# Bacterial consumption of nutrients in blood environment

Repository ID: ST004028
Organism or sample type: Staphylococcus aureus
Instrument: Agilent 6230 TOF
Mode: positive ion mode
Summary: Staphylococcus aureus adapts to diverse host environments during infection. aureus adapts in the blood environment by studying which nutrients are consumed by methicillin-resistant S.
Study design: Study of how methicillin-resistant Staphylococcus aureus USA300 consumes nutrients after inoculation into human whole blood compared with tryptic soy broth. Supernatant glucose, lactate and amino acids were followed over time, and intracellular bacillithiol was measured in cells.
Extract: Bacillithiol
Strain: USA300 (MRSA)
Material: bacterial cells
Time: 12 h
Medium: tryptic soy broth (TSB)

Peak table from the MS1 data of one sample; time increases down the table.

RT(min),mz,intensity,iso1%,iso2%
2.12,136.128,8.0e3,-,-
2.12,463.218,5.9e3,-,-
2.14,287.140,2.0e4,-,-
2.14,360.099,1.2e4,-,-
2.14,264.198,7.1e3,-,-
2.14,356.300,5.9e3,-,-
2.16,298.098,3.1e4,-,-
2.16,448.210,2.5e4,46,-
2.16,338.119,2.3e4,-,-
2.16,339.126,1.5e4,-,-
2.16,762.525,1.5e4,64,-
2.16,275.146,9.8e3,-,-
2.16,472.345,5.7e3,-,-
2.17,448.251,1.8e4,-,-
2.17,558.375,1.7e4,-,-
2.17,161.135,1.5e4,-,-
2.17,188.132,1.0e4,-,-
2.17,566.300,6.6e3,-,-
2.19,195.127,4.1e4,-,-
2.19,212.154,3.1e4,20,-
2.19,356.140,1.0e4,-,-
2.19,55.053,8.3e3,-,-
2.19,466.244,6.8e3,-,-
2.19,408.306,5.7e3,-,-
2.21,107.105,2.8e4,-,-
2.21,218.156,2.0e4,-,-
2.21,457.156,1.9e4,-,-
2.21,264.116,1.0e4,-,-
2.21,294.126,9.5e3,-,-
2.21,560.418,6.4e3,-,-
2.21,316.113,6.0e3,-,-
2.22,174.143,1.0e4,-,-
2.24,240.102,4.8e4,-,-
2.24,112.999,2.6e4,-,-
2.24,266.117,1.6e4,-,-
2.24,198.075,1.1e4,-,-
2.24,451.208,9.8e3,-,-
2.24,297.294,6.9e3,-,-
2.24,273.170,6.4e3,-,-
2.26,185.089,2.4e4,-,-
2.26,280.173,7.7e3,-,-
2.26,231.112,5.9e3,-,-
2.27,171.045,3.0e4,-,-
2.27,238.098,2.7e4,-,-
2.27,518.262,1.3e4,-,-
2.27,55.029,1.2e4,-,-
2.27,176.136,8.8e3,-,-
2.27,341.243,8.5e3,-,-
2.27,83.059,8.1e3,-,-
2.27,496.298,7.9e3,-,-
2.27,471.210,7.7e3,-,-
2.27,465.257,7.4e3,-,-
2.27,270.149,6.5e3,-,-
2.27,358.223,6.3e3,-,-
2.29,73.066,2.8e4,-,-
2.29,511.208,2.5e4,28,-
2.29,162.148,2.2e4,-,-
2.29,471.113,1.4e4,-,-
2.29,479.281,6.6e3,-,-
2.31,155.049,5.0e4,-,-
2.31,269.107,3.3e4,-,-
2.31,177.151,2.4e4,-,-
2.31,261.130,2.3e4,-,-
2.31,85.082,1.4e4,-,-
2.31,471.157,1.0e4,-,-
2.31,310.204,8.8e3,-,-
2.31,377.206,8.5e3,-,-
2.31,71.050,8.0e3,-,-
2.31,719.356,7.1e3,-,-
2.31,258.044,6.1e3,-,-
2.31,571.230,5.9e3,-,-
2.31,722.504,5.9e3,-,-
2.31,924.015,5.7e3,-,-
2.32,143.119,5.1e4,-,-
2.32,372.255,1.7e4,-,-
2.32,325.117,1.7e4,-,-
2.32,314.311,1.5e4,-,-
2.32,391.293,9.1e3,-,-
2.32,257.163,7.9e3,-,-
2.32,311.128,7.1e3,-,-
2.32,459.316,5.7e3,-,-
2.34,133.119,3.8e4,-,-
2.34,163.130,2.8e4,16,-
2.34,165.115,2.5e4,-,-
2.34,127.016,2.3e4,-,-
2.34,450.284,1.8e4,-,-
2.34,165.146,1.5e4,-,-
2.34,726.527,1.5e4,-,-
2.34,256.269,1.5e4,-,-
2.34,518.351,1.2e4,-,-
2.34,340.342,1.1e4,-,-
2.34,709.504,9.9e3,47,-
2.34,660.315,9.3e3,-,-
2.34,575.218,7.9e3,-,-
2.34,641.377,7.7e3,-,-
2.34,425.197,6.6e3,-,-
2.34,279.108,5.8e3,-,-
2.36,397.221,1.3e4,-,-
2.36,140.105,1.2e4,-,-
2.36,664.460,1.1e4,-,-
